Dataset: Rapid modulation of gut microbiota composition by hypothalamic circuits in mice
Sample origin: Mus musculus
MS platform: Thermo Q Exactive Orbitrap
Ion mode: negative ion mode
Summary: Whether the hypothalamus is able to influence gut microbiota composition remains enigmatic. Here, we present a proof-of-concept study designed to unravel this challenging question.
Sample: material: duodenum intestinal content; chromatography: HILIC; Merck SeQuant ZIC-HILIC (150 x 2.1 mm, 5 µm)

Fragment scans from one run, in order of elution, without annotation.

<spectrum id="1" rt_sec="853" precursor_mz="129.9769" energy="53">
<mzs>61.9884 80.0026 88.8717</mzs>
<intensities>1000 116 117</intensities>
</spectrum>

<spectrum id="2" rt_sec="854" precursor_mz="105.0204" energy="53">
<mzs>59.0138 67.9577 91.9915 96.1231</mzs>
<intensities>1000 113 175 149</intensities>
</spectrum>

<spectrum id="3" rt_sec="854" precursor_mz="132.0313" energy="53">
<mzs>52.1442 88.0411 98.7460 111.5531 129.4236</mzs>
<intensities>669 1000 618 700 809</intensities>
</spectrum>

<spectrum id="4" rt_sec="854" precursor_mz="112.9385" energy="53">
<mzs>68.9959 79.9579 112.9388</mzs>
<intensities>1000 44 42</intensities>
</spectrum>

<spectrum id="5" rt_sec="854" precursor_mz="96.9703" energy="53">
<mzs>58.9999 78.9594 79.9579 91.9917</mzs>
<intensities>56 1000 227 68</intensities>
</spectrum>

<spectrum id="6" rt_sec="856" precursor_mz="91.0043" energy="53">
<mzs>67.5103 69.0341 74.4260 77.4482 77.5963 79.5236</mzs>
<intensities>792 1000 988 844 856 829</intensities>
</spectrum>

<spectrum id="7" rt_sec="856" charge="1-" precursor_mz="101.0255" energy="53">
<mzs>91.9877 91.9930</mzs>
<intensities>590 1000</intensities>
</spectrum>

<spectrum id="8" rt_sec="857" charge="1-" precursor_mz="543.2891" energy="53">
<mzs>64.8928 91.9899 156.9104 237.8528 276.9897 445.1878</mzs>
<intensities>729 924 986 815 861 1000</intensities>
</spectrum>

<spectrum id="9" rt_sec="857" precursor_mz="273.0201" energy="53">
<mzs>53.0768 68.9959 84.0357 89.0247 211.8906</mzs>
<intensities>382 1000 446 548 453</intensities>
</spectrum>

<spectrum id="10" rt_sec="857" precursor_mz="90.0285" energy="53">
<mzs>58.7650 90.0285</mzs>
<intensities>416 1000</intensities>
</spectrum>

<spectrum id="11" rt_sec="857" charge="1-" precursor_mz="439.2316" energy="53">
<mzs>61.8977 191.8548 216.9568 344.8969</mzs>
<intensities>837 870 883 1000</intensities>
</spectrum>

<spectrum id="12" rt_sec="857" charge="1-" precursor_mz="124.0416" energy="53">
<mzs>58.3854 60.7539 63.3473 64.5667 91.9920 108.3305 120.4453</mzs>
<intensities>839 744 807 758 1000 810 799</intensities>
</spectrum>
